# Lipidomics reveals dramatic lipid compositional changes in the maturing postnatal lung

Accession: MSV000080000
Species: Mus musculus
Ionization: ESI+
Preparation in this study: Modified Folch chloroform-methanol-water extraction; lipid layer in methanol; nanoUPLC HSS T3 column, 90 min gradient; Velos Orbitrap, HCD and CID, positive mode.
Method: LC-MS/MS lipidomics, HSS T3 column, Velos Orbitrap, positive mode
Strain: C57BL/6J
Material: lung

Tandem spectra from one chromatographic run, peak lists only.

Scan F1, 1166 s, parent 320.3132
# m/z (Th)	Relative
89.104	8
99.049	2
107.048	58
113.131	7
123.087	7
133.080	2
151.103	19
152.111	3
160.933	2
170.184	2
176.010	5
184.175	2
193.225	2
201.100	2
204.013	3
207.173	2
209.073	3
211.112	2
219.103	3
222.129	7
236.223	5
243.174	3
245.270	2
251.247	3
258.256	3
260.144	18
261.094	7
262.148	3
264.229	3
275.210	100
275.904	4
277.228	6
279.175	26
285.225	8
302.162	36
303.168	27

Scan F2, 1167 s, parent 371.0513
# m/z (Th)	Relative
101.101	1
129.053	10
132.118	2
147.037	6
148.037	2
161.116	3
177.148	2
194.986	26
197.156	2
203.049	5
213.143	1
227.247	1
237.065	2
241.194	24
243.861	3
252.932	3
258.083	2
259.227	51
261.263	1
267.101	2
269.064	6
275.303	2
283.170	3
286.963	2
294.923	15
296.216	2
297.129	2
311.091	24
311.996	2
313.190	6
325.229	3
329.047	100
329.953	5
353.118	52
354.401	14
355.124	44

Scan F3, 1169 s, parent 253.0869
# m/z (Th)	Relative
95.129	2
98.032	2
106.965	2
109.070	1
111.137	2
124.120	4
125.104	2
127.120	2
136.050	2
137.097	2
138.060	25
140.136	4
141.038	1
152.176	2
154.125	5
155.096	1
156.095	3
164.173	2
169.021	2
177.085	2
178.141	16
181.121	2
183.052	1
193.087	7
194.182	7
195.070	10
196.105	73
197.023	2
207.167	4
211.006	19
217.271	6
221.202	2
226.023	2
235.153	100
236.125	48
236.727	4

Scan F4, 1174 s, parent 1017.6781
# m/z (Th)	Relative
478.338	16
496.331	94
497.306	2
504.381	16
510.448	6
522.315	100
523.227	4
536.413	3
581.426	1
599.420	24
625.421	31
689.393	1
718.387	1
914.415	3
958.547	1
999.714	3

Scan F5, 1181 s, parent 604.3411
# m/z (Th)	Relative
262.241	4
299.115	4
305.283	3
322.148	2
323.164	3
346.197	2
368.805	2
386.228	2
409.139	6
413.275	2
441.318	3
464.352	2
479.896	4
485.193	5
486.148	2
488.534	2
501.201	3
519.399	4
526.949	3
528.362	3
530.217	3
541.333	5
544.295	100
545.305	24
546.358	6
547.467	2
553.520	3
559.424	6
561.254	3
562.415	2
568.281	3
569.452	3
576.418	4
582.642	2
586.303	42
587.331	10

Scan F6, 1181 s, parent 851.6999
# m/z (Th)	Relative
104.106	9
159.949	5
184.071	11
234.037	5
260.746	5
278.065	6
359.650	5
367.282	7
411.177	6
411.372	16
426.354	100
491.235	8
570.948	6
577.643	6
618.474	6
668.527	14
792.525	70
799.685	5
834.180	6

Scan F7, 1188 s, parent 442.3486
# m/z (Th)	Relative
125.160	6
149.037	7
155.111	12
179.189	8
181.182	7
185.042	11
186.056	10
221.162	12
241.154	10
245.239	22
246.305	4
263.184	30
269.212	6
270.199	5
281.241	30
283.284	11
284.214	6
299.213	5
322.247	5
325.257	7
337.250	9
343.242	8
351.316	5
352.167	5
365.417	8
371.156	5
379.330	12
382.098	19
383.255	33
397.237	29
410.295	8
424.278	71
425.296	41
426.344	13
433.276	7
442.344	100

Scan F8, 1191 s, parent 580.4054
# m/z (Th)	Relative
104.106	29
105.109	1
124.999	1
169.103	1
184.072	100
245.146	3
258.154	4
307.129	6
331.726	1
337.250	1
426.368	13
439.301	6
453.210	1
482.290	1
492.978	1
506.340	2
517.213	1
521.305	1
528.144	1
558.557	1
564.746	1

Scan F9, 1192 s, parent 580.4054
# m/z (Th)	Relative
183.984	76
184.989	4
258.224	12
268.190	4
307.120	3
364.085	3
420.325	6
426.396	40
427.365	9
428.186	3
431.145	3
439.385	41
440.892	3
450.272	5
462.542	3
478.383	3
489.178	3
490.291	3
493.267	4
496.575	3
498.292	3
499.432	3
507.291	4
518.708	9
519.679	4
520.387	11
521.301	14
522.368	37
535.265	5
537.350	14
538.213	4
544.323	6
553.891	3
562.323	100
563.389	22
571.560	4

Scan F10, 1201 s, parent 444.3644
# m/z (Th)	Relative
124.968	4
135.133	5
144.131	4
144.981	30
162.988	12
180.043	4
180.999	6
195.020	4
240.151	5
247.261	10
265.320	31
269.213	11
283.224	24
293.211	8
297.203	15
309.382	7
311.298	6
321.301	17
337.065	5
340.852	7
345.230	4
352.328	10
356.247	16
367.311	34
379.208	5
381.249	15
384.266	15
385.231	78
386.240	13
399.117	36
402.251	7
416.431	5
426.364	35
427.246	32
429.123	100
430.226	8

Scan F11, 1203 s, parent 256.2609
# m/z (Th)	Relative
96.072	4
97.092	5
104.121	17
114.073	3
115.025	4
125.026	5
128.098	8
130.022	6
137.074	5
143.969	4
150.144	5
153.201	3
154.076	5
168.120	4
173.058	4
178.036	4
179.098	5
182.192	4
183.219	8
184.108	10
185.178	7
196.179	14
197.115	7
198.027	12
200.167	9
203.213	5
212.904	5
214.092	5
214.929	5
220.118	14
221.207	7
226.209	3
228.137	6
238.190	100
239.199	32
247.238	3

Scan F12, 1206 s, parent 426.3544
# m/z (Th)	Relative
111.096	1
121.128	2
123.093	1
135.056	2
139.062	2
143.998	2
149.126	2
153.121	3
156.948	8
163.098	4
167.097	1
177.170	3
181.135	2
191.240	2
195.104	4
199.102	1
209.135	1
213.082	2
227.128	7
241.065	10
247.156	13
248.231	1
255.077	14
265.208	27
266.287	3
269.070	19
283.128	24
284.149	2
297.213	17
298.138	1
311.195	19
325.238	6
367.236	100
368.275	6
381.289	1
